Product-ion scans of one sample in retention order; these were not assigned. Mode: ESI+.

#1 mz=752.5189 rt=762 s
  peak_mz 409.2624 | abundance 4
  peak_mz 438.2818 | abundance 5
  peak_mz 725.4877 | abundance 15
  peak_mz 725.8199 | abundance 28
  peak_mz 726.1576 | abundance 100
  peak_mz 726.4919 | abundance 60
  peak_mz 726.8264 | abundance 29
  peak_mz 727.1559 | abundance 8

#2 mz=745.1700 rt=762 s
  peak_mz 409.2623 | abundance 2
  peak_mz 438.2854 | abundance 2
  peak_mz 467.3054 | abundance 2
  peak_mz 496.3238 | abundance 2
  peak_mz 725.4890 | abundance 23
  peak_mz 725.8237 | abundance 24
  peak_mz 726.1581 | abundance 14
  peak_mz 726.4929 | abundance 6
  peak_mz 726.8279 | abundance 2
  peak_mz 745.1708 | abundance 100

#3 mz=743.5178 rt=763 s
  peak_mz 409.2618 | abundance 12
  peak_mz 438.2840 | abundance 14
  peak_mz 467.3062 | abundance 14
  peak_mz 496.3262 | abundance 15
  peak_mz 525.3442 | abundance 13
  peak_mz 725.4886 | abundance 100
  peak_mz 725.8243 | abundance 98
  peak_mz 726.1566 | abundance 53
  peak_mz 726.4923 | abundance 17
  peak_mz 737.4926 | abundance 12

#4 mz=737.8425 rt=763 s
  peak_mz 380.2427 | abundance 67
  peak_mz 409.2631 | abundance 79
  peak_mz 438.2840 | abundance 94
  peak_mz 447.2888 | abundance 55
  peak_mz 467.3037 | abundance 100
  peak_mz 467.8052 | abundance 45
  peak_mz 496.3263 | abundance 85
  peak_mz 496.8265 | abundance 49
  peak_mz 525.3464 | abundance 64
  peak_mz 554.3665 | abundance 50

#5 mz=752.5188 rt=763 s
  peak_mz 467.3058 | abundance 6
  peak_mz 725.4886 | abundance 14
  peak_mz 725.8210 | abundance 32
  peak_mz 726.1573 | abundance 100
  peak_mz 726.4922 | abundance 57
  peak_mz 726.8262 | abundance 24
  peak_mz 727.1624 | abundance 9
  peak_mz 750.1588 | abundance 9
  peak_mz 750.4957 | abundance 9
  peak_mz 750.8300 | abundance 8

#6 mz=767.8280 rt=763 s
  peak_mz 725.4898 | abundance 74
  peak_mz 725.8231 | abundance 73
  peak_mz 726.1577 | abundance 49
  peak_mz 726.4915 | abundance 21
  peak_mz 726.8246 | abundance 8
  peak_mz 744.8356 | abundance 83
  peak_mz 745.1702 | abundance 100
  peak_mz 745.5060 | abundance 63
  peak_mz 745.8394 | abundance 35
  peak_mz 746.1754 | abundance 12

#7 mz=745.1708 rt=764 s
  peak_mz 409.2632 | abundance 2
  peak_mz 438.2833 | abundance 2
  peak_mz 467.3040 | abundance 2
  peak_mz 496.3250 | abundance 2
  peak_mz 725.4886 | abundance 10
  peak_mz 725.8238 | abundance 10
  peak_mz 726.1577 | abundance 6
  peak_mz 726.4920 | abundance 3
  peak_mz 737.4949 | abundance 1
  peak_mz 745.1706 | abundance 100

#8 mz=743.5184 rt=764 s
  peak_mz 409.2625 | abundance 25
  peak_mz 438.2838 | abundance 33
  peak_mz 467.3046 | abundance 33
  peak_mz 496.3250 | abundance 35
  peak_mz 525.3450 | abundance 28
  peak_mz 554.3666 | abundance 22
  peak_mz 725.4889 | abundance 100
  peak_mz 725.8229 | abundance 92
  peak_mz 726.1584 | abundance 57
  peak_mz 737.4944 | abundance 25

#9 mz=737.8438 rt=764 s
  peak_mz 380.2412 | abundance 58
  peak_mz 389.2478 | abundance 40
  peak_mz 409.2625 | abundance 85
  peak_mz 438.2835 | abundance 100
  peak_mz 447.2890 | abundance 56
  peak_mz 467.3049 | abundance 95
  peak_mz 467.8061 | abundance 47
  peak_mz 496.3247 | abundance 77
  peak_mz 525.3457 | abundance 65
  peak_mz 554.3668 | abundance 46

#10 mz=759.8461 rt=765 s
  peak_mz 132.1007 | abundance 3
  peak_mz 409.2612 | abundance 3
  peak_mz 438.2830 | abundance 3
  peak_mz 467.3030 | abundance 3
  peak_mz 496.3250 | abundance 3
  peak_mz 525.3434 | abundance 2
  peak_mz 725.8197 | abundance 2
  peak_mz 744.8322 | abundance 3
  peak_mz 745.1694 | abundance 3
  peak_mz 759.8454 | abundance 100

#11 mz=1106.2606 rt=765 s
  peak_mz 679.4551 | abundance 2
  peak_mz 737.4970 | abundance 2
  peak_mz 795.5355 | abundance 2
  peak_mz 853.5765 | abundance 2
  peak_mz 1076.7363 | abundance 5
  peak_mz 1077.2384 | abundance 5
  peak_mz 1077.7418 | abundance 3
  peak_mz 1103.7815 | abundance 2
  peak_mz 1104.2853 | abundance 2
  peak_mz 1106.2583 | abundance 100

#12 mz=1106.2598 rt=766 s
  peak_mz 679.4546 | abundance 2
  peak_mz 737.4955 | abundance 2
  peak_mz 795.5372 | abundance 2
  peak_mz 853.5800 | abundance 2
  peak_mz 1076.7382 | abundance 3
  peak_mz 1077.2441 | abundance 4
  peak_mz 1077.7421 | abundance 2
  peak_mz 1103.2820 | abundance 1
  peak_mz 1103.7844 | abundance 2
  peak_mz 1106.2607 | abundance 100

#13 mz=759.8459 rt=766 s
  peak_mz 132.1011 | abundance 2
  peak_mz 380.2417 | abundance 3
  peak_mz 409.2647 | abundance 3
  peak_mz 438.2869 | abundance 3
  peak_mz 447.2902 | abundance 3
  peak_mz 467.3044 | abundance 3
  peak_mz 744.8348 | abundance 4
  peak_mz 745.1727 | abundance 4
  peak_mz 745.5035 | abundance 3
  peak_mz 759.8461 | abundance 100

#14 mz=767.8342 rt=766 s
  peak_mz 725.4886 | abundance 15
  peak_mz 725.8243 | abundance 17
  peak_mz 726.1599 | abundance 8
  peak_mz 744.8370 | abundance 81
  peak_mz 745.1705 | abundance 100
  peak_mz 745.5057 | abundance 66
  peak_mz 745.8399 | abundance 31
  peak_mz 746.1752 | abundance 15
  peak_mz 746.5103 | abundance 4

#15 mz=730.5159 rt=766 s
  peak_mz 108.0860 | abundance 5
  peak_mz 117.0903 | abundance 5
  peak_mz 447.2881 | abundance 4
  peak_mz 621.4141 | abundance 4
  peak_mz 726.1588 | abundance 7
  peak_mz 726.4937 | abundance 22
  peak_mz 726.8275 | abundance 100
  peak_mz 727.1625 | abundance 54
  peak_mz 727.4953 | abundance 17
  peak_mz 727.8306 | abundance 5

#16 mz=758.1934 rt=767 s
  peak_mz 132.1016 | abundance 68
  peak_mz 389.2461 | abundance 72
  peak_mz 409.2652 | abundance 91
  peak_mz 438.2820 | abundance 71
  peak_mz 447.2882 | abundance 64
  peak_mz 467.3057 | abundance 100
  peak_mz 496.3266 | abundance 77
  peak_mz 525.3459 | abundance 64
  peak_mz 621.4117 | abundance 72
  peak_mz 737.4963 | abundance 88

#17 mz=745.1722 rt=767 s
  peak_mz 409.2639 | abundance 1
  peak_mz 438.2847 | abundance 1
  peak_mz 467.3054 | abundance 1
  peak_mz 496.3265 | abundance 1
  peak_mz 525.3459 | abundance 1
  peak_mz 725.4905 | abundance 2
  peak_mz 725.8245 | abundance 2
  peak_mz 726.1607 | abundance 1
  peak_mz 737.4967 | abundance 1
  peak_mz 745.1725 | abundance 100

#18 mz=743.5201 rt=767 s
  peak_mz 380.2436 | abundance 61
  peak_mz 409.2642 | abundance 77
  peak_mz 438.2853 | abundance 93
  peak_mz 447.2892 | abundance 61
  peak_mz 467.3055 | abundance 100
  peak_mz 496.3271 | abundance 97
  peak_mz 525.3470 | abundance 75
  peak_mz 679.4556 | abundance 61
  peak_mz 725.8260 | abundance 68
  peak_mz 737.4972 | abundance 81

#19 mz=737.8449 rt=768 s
  peak_mz 380.2439 | abundance 63
  peak_mz 389.2477 | abundance 43
  peak_mz 409.2645 | abundance 87
  peak_mz 438.2846 | abundance 100
  peak_mz 447.2909 | abundance 50
  peak_mz 467.3054 | abundance 98
  peak_mz 467.8079 | abundance 48
  peak_mz 496.3267 | abundance 85
  peak_mz 525.3459 | abundance 65
  peak_mz 554.3684 | abundance 52

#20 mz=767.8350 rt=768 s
  peak_mz 725.4881 | abundance 6
  peak_mz 725.8253 | abundance 6
  peak_mz 744.8375 | abundance 84
  peak_mz 745.1722 | abundance 100
  peak_mz 745.5070 | abundance 69
  peak_mz 745.8411 | abundance 33
  peak_mz 746.1754 | abundance 14
  peak_mz 746.5076 | abundance 4

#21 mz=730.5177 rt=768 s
  peak_mz 108.0855 | abundance 16
  peak_mz 117.0909 | abundance 16
  peak_mz 175.1310 | abundance 13
  peak_mz 447.2897 | abundance 10
  peak_mz 505.3294 | abundance 11
  peak_mz 679.4540 | abundance 11
  peak_mz 726.4920 | abundance 24
  peak_mz 726.8284 | abundance 100
  peak_mz 727.1629 | abundance 49
  peak_mz 727.4980 | abundance 18

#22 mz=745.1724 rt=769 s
  peak_mz 409.2634 | abundance 1
  peak_mz 438.2841 | abundance 1
  peak_mz 447.2898 | abundance 1
  peak_mz 467.3051 | abundance 1
  peak_mz 496.3255 | abundance 1
  peak_mz 525.3459 | abundance 1
  peak_mz 554.3673 | abundance 1
  peak_mz 679.4548 | abundance 1
  peak_mz 737.4954 | abundance 1
  peak_mz 745.1719 | abundance 100

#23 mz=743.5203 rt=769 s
  peak_mz 409.2641 | abundance 79
  peak_mz 438.2843 | abundance 97
  peak_mz 447.2898 | abundance 60
  peak_mz 467.3055 | abundance 100
  peak_mz 496.3254 | abundance 91
  peak_mz 525.3445 | abundance 84
  peak_mz 554.3672 | abundance 64
  peak_mz 621.4120 | abundance 61
  peak_mz 679.4559 | abundance 63
  peak_mz 737.4954 | abundance 77

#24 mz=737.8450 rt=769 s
  peak_mz 380.2428 | abundance 60
  peak_mz 409.2643 | abundance 91
  peak_mz 438.2842 | abundance 100
  peak_mz 438.7861 | abundance 46
  peak_mz 447.2902 | abundance 55
  peak_mz 467.3050 | abundance 91
  peak_mz 467.8071 | abundance 49
  peak_mz 496.3257 | abundance 87
  peak_mz 525.3472 | abundance 67
  peak_mz 554.3677 | abundance 47

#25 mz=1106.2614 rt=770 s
  peak_mz 621.4131 | abundance 1
  peak_mz 679.4561 | abundance 1
  peak_mz 737.4963 | abundance 2
  peak_mz 795.5384 | abundance 1
  peak_mz 853.5779 | abundance 1
  peak_mz 911.6223 | abundance 1
  peak_mz 1103.2816 | abundance 1
  peak_mz 1103.7860 | abundance 2
  peak_mz 1104.2850 | abundance 1
  peak_mz 1106.2612 | abundance 100

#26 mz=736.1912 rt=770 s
  peak_mz 380.2438 | abundance 58
  peak_mz 409.2645 | abundance 83
  peak_mz 438.2853 | abundance 100
  peak_mz 438.7860 | abundance 50
  peak_mz 447.2894 | abundance 45
  peak_mz 467.3055 | abundance 84
  peak_mz 467.8066 | abundance 44
  peak_mz 496.3263 | abundance 85
  peak_mz 525.3475 | abundance 67
  peak_mz 554.3667 | abundance 43

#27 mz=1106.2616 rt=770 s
  peak_mz 621.4119 | abundance 1
  peak_mz 679.4570 | abundance 1
  peak_mz 737.4960 | abundance 1
  peak_mz 795.5390 | abundance 2
  peak_mz 853.5806 | abundance 1
  peak_mz 911.6187 | abundance 1
  peak_mz 1103.2808 | abundance 1
  peak_mz 1103.7822 | abundance 2
  peak_mz 1104.2834 | abundance 1
  peak_mz 1106.2618 | abundance 100

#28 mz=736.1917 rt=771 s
  peak_mz 380.2428 | abundance 64
  peak_mz 409.2636 | abundance 84
  peak_mz 438.2845 | abundance 100
  peak_mz 438.7863 | abundance 40
  peak_mz 447.2885 | abundance 47
  peak_mz 467.3053 | abundance 100
  peak_mz 467.8063 | abundance 44
  peak_mz 496.3257 | abundance 82
  peak_mz 525.3461 | abundance 67
  peak_mz 554.3663 | abundance 49

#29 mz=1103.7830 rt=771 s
  peak_mz 157.1216 | abundance 48
  peak_mz 175.1316 | abundance 44
  peak_mz 621.4137 | abundance 56
  peak_mz 679.4554 | abundance 82
  peak_mz 737.4972 | abundance 86
  peak_mz 795.5389 | abundance 75
  peak_mz 853.5797 | abundance 82
  peak_mz 911.6235 | abundance 67
  peak_mz 969.6629 | abundance 52
  peak_mz 1103.7836 | abundance 100

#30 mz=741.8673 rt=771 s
  peak_mz 409.2647 | abundance 80
  peak_mz 438.2845 | abundance 100
  peak_mz 447.2896 | abundance 62
  peak_mz 467.3062 | abundance 94
  peak_mz 467.8071 | abundance 66
  peak_mz 496.3260 | abundance 95
  peak_mz 496.8275 | abundance 61
  peak_mz 525.3464 | abundance 77
  peak_mz 554.3672 | abundance 70
  peak_mz 737.4962 | abundance 68

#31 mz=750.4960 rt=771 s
  peak_mz 725.4918 | abundance 29
  peak_mz 725.8260 | abundance 36
  peak_mz 726.1601 | abundance 22
  peak_mz 726.4948 | abundance 12
  peak_mz 746.1751 | abundance 15
  peak_mz 746.5096 | abundance 43
  peak_mz 746.8436 | abundance 100
  peak_mz 747.1798 | abundance 38
  peak_mz 747.5096 | abundance 13
  peak_mz 750.4973 | abundance 72

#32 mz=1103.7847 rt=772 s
  peak_mz 117.0907 | abundance 51
  peak_mz 563.3735 | abundance 50
  peak_mz 621.4146 | abundance 68
  peak_mz 679.4541 | abundance 78
  peak_mz 737.4968 | abundance 86
  peak_mz 795.5358 | abundance 96
  peak_mz 853.5780 | abundance 87
  peak_mz 911.6219 | abundance 67
  peak_mz 969.6611 | abundance 45
  peak_mz 1103.7848 | abundance 100

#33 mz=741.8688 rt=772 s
  peak_mz 409.2641 | abundance 79
  peak_mz 438.2843 | abundance 100
  peak_mz 438.7868 | abundance 56
  peak_mz 447.2898 | abundance 59
  peak_mz 467.3052 | abundance 97
  peak_mz 496.3259 | abundance 92
  peak_mz 525.3463 | abundance 76
  peak_mz 525.8491 | abundance 57
  peak_mz 554.3674 | abundance 58
  peak_mz 737.4969 | abundance 63

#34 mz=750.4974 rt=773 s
  peak_mz 725.4857 | abundance 14
  peak_mz 725.8237 | abundance 18
  peak_mz 726.1608 | abundance 18
  peak_mz 745.4995 | abundance 8
  peak_mz 746.1705 | abundance 19
  peak_mz 746.5095 | abundance 36
  peak_mz 746.8421 | abundance 100
  peak_mz 747.1787 | abundance 29
  peak_mz 747.5135 | abundance 10
  peak_mz 750.4969 | abundance 65

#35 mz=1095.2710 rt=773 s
  peak_mz 117.0900 | abundance 100
  peak_mz 157.1199 | abundance 62
  peak_mz 175.1322 | abundance 85
  peak_mz 186.1218 | abundance 67
  peak_mz 233.1722 | abundance 56
  peak_mz 679.4568 | abundance 72
  peak_mz 737.4983 | abundance 84
  peak_mz 795.5377 | abundance 80
  peak_mz 853.5761 | abundance 75
  peak_mz 911.6230 | abundance 56

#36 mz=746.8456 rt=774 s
  peak_mz 744.8374 | abundance 79
  peak_mz 745.1722 | abundance 100

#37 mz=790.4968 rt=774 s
  peak_mz 744.8376 | abundance 85
  peak_mz 745.1728 | abundance 100
  peak_mz 745.5052 | abundance 67
  peak_mz 745.8416 | abundance 32
  peak_mz 746.1784 | abundance 12

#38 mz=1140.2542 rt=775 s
  peak_mz 1105.7598 | abundance 89
  peak_mz 1106.2618 | abundance 100
  peak_mz 1106.7637 | abundance 64
  peak_mz 1107.2677 | abundance 29
  peak_mz 1107.7679 | abundance 14
  peak_mz 1108.2760 | abundance 4

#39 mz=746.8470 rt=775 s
  peak_mz 744.8390 | abundance 79
  peak_mz 745.1738 | abundance 100

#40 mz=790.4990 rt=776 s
  peak_mz 744.8398 | abundance 87
  peak_mz 745.1731 | abundance 100
  peak_mz 745.5087 | abundance 65
  peak_mz 745.8440 | abundance 30
  peak_mz 746.1777 | abundance 12

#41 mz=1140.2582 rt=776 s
  peak_mz 1105.7637 | abundance 85
  peak_mz 1106.2650 | abundance 100
  peak_mz 1106.7651 | abundance 63
  peak_mz 1107.2668 | abundance 32
  peak_mz 1107.7668 | abundance 11
  peak_mz 1108.2727 | abundance 4

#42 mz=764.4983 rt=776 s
  peak_mz 744.8386 | abundance 88
  peak_mz 745.1747 | abundance 100
  peak_mz 745.5077 | abundance 56
  peak_mz 745.8438 | abundance 27
  peak_mz 746.1776 | abundance 10

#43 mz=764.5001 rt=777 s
  peak_mz 744.8408 | abundance 88
  peak_mz 745.1747 | abundance 100
  peak_mz 745.5084 | abundance 61
  peak_mz 745.8430 | abundance 27
  peak_mz 746.1760 | abundance 13

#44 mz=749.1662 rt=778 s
  peak_mz 745.1743 | abundance 16
  peak_mz 745.5089 | abundance 100
  peak_mz 745.8434 | abundance 71
  peak_mz 746.1780 | abundance 33
  peak_mz 746.5122 | abundance 11

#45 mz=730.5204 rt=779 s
  peak_mz 108.0853 | abundance 100
  peak_mz 117.0906 | abundance 74
  peak_mz 137.1058 | abundance 52
  peak_mz 157.1210 | abundance 43
  peak_mz 175.1319 | abundance 74
  peak_mz 233.1743 | abundance 48
  peak_mz 447.2924 | abundance 57
  peak_mz 505.3342 | abundance 51
  peak_mz 563.3756 | abundance 45
  peak_mz 621.4167 | abundance 43

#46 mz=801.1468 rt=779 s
  peak_mz 744.8395 | abundance 92
  peak_mz 745.1751 | abundance 100
  peak_mz 745.5100 | abundance 69
  peak_mz 745.8462 | abundance 33
  peak_mz 746.1777 | abundance 13
  peak_mz 746.5162 | abundance 5
  peak_mz 779.1913 | abundance 5
  peak_mz 779.5347 | abundance 5

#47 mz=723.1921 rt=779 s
  peak_mz 87.0462 | abundance 38
  peak_mz 99.0821 | abundance 16
  peak_mz 108.0869 | abundance 28
  peak_mz 115.0739 | abundance 24
  peak_mz 117.0912 | abundance 100
  peak_mz 157.1225 | abundance 23
  peak_mz 175.1340 | abundance 79
  peak_mz 176.1405 | abundance 17
  peak_mz 233.1753 | abundance 27
  peak_mz 389.2513 | abundance 19

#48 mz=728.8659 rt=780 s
  peak_mz 108.0861 | abundance 100
  peak_mz 115.0755 | abundance 45
  peak_mz 117.0907 | abundance 85
  peak_mz 137.1064 | abundance 54
  peak_mz 166.1276 | abundance 44
  peak_mz 175.1326 | abundance 65
  peak_mz 233.1742 | abundance 46
  peak_mz 447.2899 | abundance 51
  peak_mz 725.4918 | abundance 50
  peak_mz 725.8269 | abundance 79

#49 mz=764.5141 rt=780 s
  peak_mz 744.8409 | abundance 91
  peak_mz 745.1750 | abundance 100
  peak_mz 745.5099 | abundance 58
  peak_mz 745.8447 | abundance 31
  peak_mz 746.1775 | abundance 11
  peak_mz 764.5227 | abundance 33

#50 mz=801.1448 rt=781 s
  peak_mz 744.8401 | abundance 83
  peak_mz 745.1757 | abundance 100
  peak_mz 745.5084 | abundance 62
  peak_mz 745.8438 | abundance 35
  peak_mz 746.1754 | abundance 13
  peak_mz 778.8635 | abundance 4
  peak_mz 779.1968 | abundance 6
  peak_mz 779.5336 | abundance 4

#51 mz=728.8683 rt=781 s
  peak_mz 108.0858 | abundance 100
  peak_mz 117.0909 | abundance 84
  peak_mz 137.1064 | abundance 49
  peak_mz 157.1218 | abundance 45
  peak_mz 175.1320 | abundance 70
  peak_mz 233.1731 | abundance 48
  peak_mz 505.3342 | abundance 47
  peak_mz 563.3765 | abundance 38
  peak_mz 725.8280 | abundance 68
  peak_mz 726.1617 | abundance 43

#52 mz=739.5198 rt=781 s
  peak_mz 380.2449 | abundance 54
  peak_mz 409.2657 | abundance 82
  peak_mz 438.2865 | abundance 91
  peak_mz 447.2922 | abundance 46
  peak_mz 467.3074 | abundance 100
  peak_mz 467.8091 | abundance 47
  peak_mz 496.3282 | abundance 86
  peak_mz 496.8299 | abundance 45
  peak_mz 525.3484 | abundance 70
  peak_mz 554.3699 | abundance 55

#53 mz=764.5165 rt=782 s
  peak_mz 744.8408 | abundance 92
  peak_mz 745.1747 | abundance 100
  peak_mz 745.5090 | abundance 65
  peak_mz 745.8446 | abundance 31
  peak_mz 746.1769 | abundance 11
  peak_mz 764.5219 | abundance 58

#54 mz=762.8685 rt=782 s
  peak_mz 467.3065 | abundance 4
  peak_mz 744.8412 | abundance 92
  peak_mz 745.1754 | abundance 100
  peak_mz 745.5103 | abundance 59
  peak_mz 745.8453 | abundance 23
  peak_mz 746.1791 | abundance 8

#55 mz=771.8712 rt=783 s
  peak_mz 409.2668 | abundance 5
  peak_mz 438.2890 | abundance 4
  peak_mz 467.3064 | abundance 5
  peak_mz 496.3282 | abundance 4
  peak_mz 744.8419 | abundance 19
  peak_mz 745.1761 | abundance 41
  peak_mz 745.5101 | abundance 100
  peak_mz 745.8450 | abundance 59
  peak_mz 746.1784 | abundance 31
  peak_mz 746.5137 | abundance 9

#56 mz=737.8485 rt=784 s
  peak_mz 380.2453 | abundance 51
  peak_mz 409.2660 | abundance 82
  peak_mz 438.2870 | abundance 100
  peak_mz 438.7887 | abundance 44
  peak_mz 447.2921 | abundance 49
  peak_mz 467.3080 | abundance 93
  peak_mz 467.8094 | abundance 44
  peak_mz 496.3284 | abundance 81
  peak_mz 525.3498 | abundance 67
  peak_mz 554.3704 | abundance 53

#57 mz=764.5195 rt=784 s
  peak_mz 438.2869 | abundance 3
  peak_mz 467.3086 | abundance 3
  peak_mz 496.3279 | abundance 3
  peak_mz 744.8413 | abundance 71
  peak_mz 745.1763 | abundance 81
  peak_mz 745.5106 | abundance 48
  peak_mz 745.8453 | abundance 24
  peak_mz 746.1780 | abundance 10
  peak_mz 764.5229 | abundance 100

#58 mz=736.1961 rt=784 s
  peak_mz 380.2452 | abundance 57
  peak_mz 409.2661 | abundance 85
  peak_mz 438.2871 | abundance 98
  peak_mz 438.7896 | abundance 45
  peak_mz 447.2928 | abundance 46
  peak_mz 467.3080 | abundance 100
  peak_mz 467.8097 | abundance 46
  peak_mz 496.3285 | abundance 83
  peak_mz 525.3498 | abundance 70
  peak_mz 554.3696 | abundance 53

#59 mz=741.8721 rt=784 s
  peak_mz 380.2449 | abundance 60
  peak_mz 409.2657 | abundance 78
  peak_mz 438.2864 | abundance 94
  peak_mz 467.3073 | abundance 100
  peak_mz 467.8091 | abundance 57
  peak_mz 496.3281 | abundance 87
  peak_mz 525.3487 | abundance 79
  peak_mz 554.3701 | abundance 66
  peak_mz 679.4592 | abundance 59
  peak_mz 737.5002 | abundance 71

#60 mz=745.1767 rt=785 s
  peak_mz 409.2667 | abundance 1
  peak_mz 438.2873 | abundance 1
  peak_mz 447.2920 | abundance 1
  peak_mz 467.3078 | abundance 1
  peak_mz 496.3291 | abundance 1
  peak_mz 525.3495 | abundance 1
  peak_mz 554.3694 | abundance 1
  peak_mz 679.4601 | abundance 1
  peak_mz 737.5020 | abundance 1
  peak_mz 745.1770 | abundance 100

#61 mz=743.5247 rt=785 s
  peak_mz 380.2451 | abundance 57
  peak_mz 409.2664 | abundance 87
  peak_mz 438.2869 | abundance 97
  peak_mz 447.2924 | abundance 58
  peak_mz 467.3082 | abundance 100
  peak_mz 496.3286 | abundance 90
  peak_mz 525.3497 | abundance 80
  peak_mz 554.3708 | abundance 62
  peak_mz 679.4595 | abundance 68
  peak_mz 737.5022 | abundance 88

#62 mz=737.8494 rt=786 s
  peak_mz 380.2456 | abundance 60
  peak_mz 409.2664 | abundance 83
  peak_mz 438.2870 | abundance 99
  peak_mz 438.7888 | abundance 46
  peak_mz 447.2921 | abundance 50
  peak_mz 467.3078 | abundance 100
  peak_mz 496.3291 | abundance 91
  peak_mz 496.8307 | abundance 45
  peak_mz 525.3500 | abundance 72
  peak_mz 554.3709 | abundance 52

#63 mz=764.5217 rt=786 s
  peak_mz 438.2871 | abundance 2
  peak_mz 467.3083 | abundance 2
  peak_mz 496.3298 | abundance 2
  peak_mz 525.3499 | abundance 2
  peak_mz 744.8422 | abundance 31
  peak_mz 745.1772 | abundance 35
  peak_mz 745.5118 | abundance 22
  peak_mz 745.8458 | abundance 10
  peak_mz 746.1810 | abundance 4
  peak_mz 764.5240 | abundance 100

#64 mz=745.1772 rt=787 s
  peak_mz 409.2666 | abundance 1
  peak_mz 438.2869 | abundance 1
  peak_mz 447.2935 | abundance 1
  peak_mz 467.3079 | abundance 1
  peak_mz 496.3292 | abundance 1
  peak_mz 525.3493 | abundance 1
  peak_mz 554.3711 | abundance 1
  peak_mz 679.4593 | abundance 1
  peak_mz 737.5024 | abundance 1
  peak_mz 745.1774 | abundance 100

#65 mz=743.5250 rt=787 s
  peak_mz 380.2453 | abundance 56
  peak_mz 409.2662 | abundance 80
  peak_mz 438.2874 | abundance 100
  peak_mz 447.2921 | abundance 58
  peak_mz 467.3078 | abundance 98
  peak_mz 496.3293 | abundance 91
  peak_mz 525.3490 | abundance 77
  peak_mz 554.3702 | abundance 65
  peak_mz 679.4597 | abundance 70
  peak_mz 737.5026 | abundance 86

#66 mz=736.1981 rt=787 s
  peak_mz 380.2458 | abundance 59
  peak_mz 409.2669 | abundance 80
  peak_mz 438.2877 | abundance 100
  peak_mz 438.7889 | abundance 44
  peak_mz 447.2930 | abundance 45
  peak_mz 467.3084 | abundance 98
  peak_mz 496.3294 | abundance 82
  peak_mz 496.8313 | abundance 43
  peak_mz 525.3504 | abundance 67
  peak_mz 554.3711 | abundance 52

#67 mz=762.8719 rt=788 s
  peak_mz 409.2661 | abundance 6
  peak_mz 438.2876 | abundance 7
  peak_mz 467.3089 | abundance 8
  peak_mz 496.3308 | abundance 7
  peak_mz 525.3487 | abundance 7
  peak_mz 744.8425 | abundance 92
  peak_mz 745.1774 | abundance 100
  peak_mz 745.5116 | abundance 59
  peak_mz 745.8461 | abundance 25
  peak_mz 746.1804 | abundance 8

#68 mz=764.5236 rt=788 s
  peak_mz 438.2866 | abundance 1
  peak_mz 467.3077 | abundance 2
  peak_mz 496.3280 | abundance 1
  peak_mz 525.3500 | abundance 1
  peak_mz 744.8427 | abundance 28
  peak_mz 745.1774 | abundance 31
  peak_mz 745.5120 | abundance 19
  peak_mz 745.8464 | abundance 9
  peak_mz 746.1808 | abundance 3
  peak_mz 764.5245 | abundance 100

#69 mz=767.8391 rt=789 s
  peak_mz 744.8424 | abundance 34
  peak_mz 745.1773 | abundance 41
  peak_mz 745.5120 | abundance 28
  peak_mz 745.8463 | abundance 14
  peak_mz 746.1809 | abundance 6
  peak_mz 764.1899 | abundance 59
  peak_mz 764.5247 | abundance 100
  peak_mz 764.8594 | abundance 79
  peak_mz 765.1940 | abundance 41
  peak_mz 765.5286 | abundance 16

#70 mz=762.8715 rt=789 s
  peak_mz 438.2882 | abundance 6
  peak_mz 467.3085 | abundance 7
  peak_mz 496.3292 | abundance 6
  peak_mz 525.3505 | abundance 6
  peak_mz 554.3710 | abundance 5
  peak_mz 744.8423 | abundance 93
  peak_mz 745.1774 | abundance 100
  peak_mz 745.5116 | abundance 57
  peak_mz 745.8458 | abundance 21
  peak_mz 746.1812 | abundance 6

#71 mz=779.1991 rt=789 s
  peak_mz 380.2464 | abundance 1
  peak_mz 409.2663 | abundance 2
  peak_mz 438.2880 | abundance 2
  peak_mz 467.3092 | abundance 2
  peak_mz 496.3303 | abundance 2
  peak_mz 525.3491 | abundance 2
  peak_mz 737.5008 | abundance 1
  peak_mz 764.1913 | abundance 2
  peak_mz 764.5222 | abundance 3
  peak_mz 779.2002 | abundance 100

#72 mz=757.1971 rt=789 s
  peak_mz 380.2463 | abundance 56
  peak_mz 409.2671 | abundance 77
  peak_mz 438.2874 | abundance 100
  peak_mz 447.2919 | abundance 57
  peak_mz 467.3075 | abundance 98
  peak_mz 467.8106 | abundance 44
  peak_mz 496.3295 | abundance 75
  peak_mz 496.8334 | abundance 42
  peak_mz 525.3504 | abundance 71
  peak_mz 554.3706 | abundance 52

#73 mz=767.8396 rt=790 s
  peak_mz 744.8435 | abundance 64
  peak_mz 745.1774 | abundance 71
  peak_mz 745.5119 | abundance 49
  peak_mz 745.8469 | abundance 24
  peak_mz 746.1817 | abundance 10
  peak_mz 764.1904 | abundance 58
  peak_mz 764.5248 | abundance 100
  peak_mz 764.8593 | abundance 81
  peak_mz 765.1943 | abundance 40
  peak_mz 765.5287 | abundance 17

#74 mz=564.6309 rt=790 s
  peak_mz 90.9782 | abundance 17
  peak_mz 158.9639 | abundance 24
  peak_mz 226.9511 | abundance 55
  peak_mz 409.2671 | abundance 7
  peak_mz 438.2908 | abundance 10
  peak_mz 447.2925 | abundance 6
  peak_mz 467.3132 | abundance 7
  peak_mz 496.3284 | abundance 8
  peak_mz 496.8348 | abundance 7
  peak_mz 564.6313 | abundance 100

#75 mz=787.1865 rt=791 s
  peak_mz 226.9515 | abundance 6
  peak_mz 744.8427 | abundance 48
  peak_mz 745.1783 | abundance 54
  peak_mz 745.5123 | abundance 33
  peak_mz 745.8434 | abundance 18
  peak_mz 764.1906 | abundance 79
  peak_mz 764.5240 | abundance 100
  peak_mz 764.8597 | abundance 68
  peak_mz 765.1940 | abundance 32
  peak_mz 765.5300 | abundance 15

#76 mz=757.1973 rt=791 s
  peak_mz 175.1335 | abundance 62
  peak_mz 380.2459 | abundance 61
  peak_mz 409.2662 | abundance 78
  peak_mz 438.2883 | abundance 73
  peak_mz 447.2924 | abundance 63
  peak_mz 467.3080 | abundance 100
  peak_mz 496.3308 | abundance 76
  peak_mz 505.3354 | abundance 63
  peak_mz 525.3502 | abundance 71
  peak_mz 563.3759 | abundance 60

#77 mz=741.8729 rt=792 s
  peak_mz 409.2678 | abundance 66
  peak_mz 438.2880 | abundance 90
  peak_mz 447.2939 | abundance 51
  peak_mz 467.3084 | abundance 100
  peak_mz 496.3293 | abundance 82
  peak_mz 525.3503 | abundance 60
  peak_mz 554.3713 | abundance 51
  peak_mz 621.4193 | abundance 52
  peak_mz 679.4598 | abundance 65
  peak_mz 737.5021 | abundance 58

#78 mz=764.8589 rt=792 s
  peak_mz 409.2697 | abundance 15
  peak_mz 438.2884 | abundance 19
  peak_mz 467.3088 | abundance 20
  peak_mz 496.3315 | abundance 15
  peak_mz 525.3503 | abundance 11
  peak_mz 737.4958 | abundance 10
  peak_mz 744.8429 | abundance 28
  peak_mz 745.1759 | abundance 40
  peak_mz 745.5128 | abundance 17
  peak_mz 764.8583 | abundance 100

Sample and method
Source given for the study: food fermentation metagenome
Mass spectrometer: maXis
Preparation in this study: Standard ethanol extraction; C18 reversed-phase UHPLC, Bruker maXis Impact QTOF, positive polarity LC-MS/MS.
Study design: Untargeted metabolomics survey of fermented liquids, beverages and infant formulas from the Global FoodOmics project, extracted with ethanol. The runs cover many different food types with no treatment design; blanks and standard mixes are included.
Method: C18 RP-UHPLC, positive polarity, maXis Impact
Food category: Yeast
Extract: ethanol
Material: European Ale Yeast
Dataset: GFOP - Food - Plate18 fermentedLQ
MassIVE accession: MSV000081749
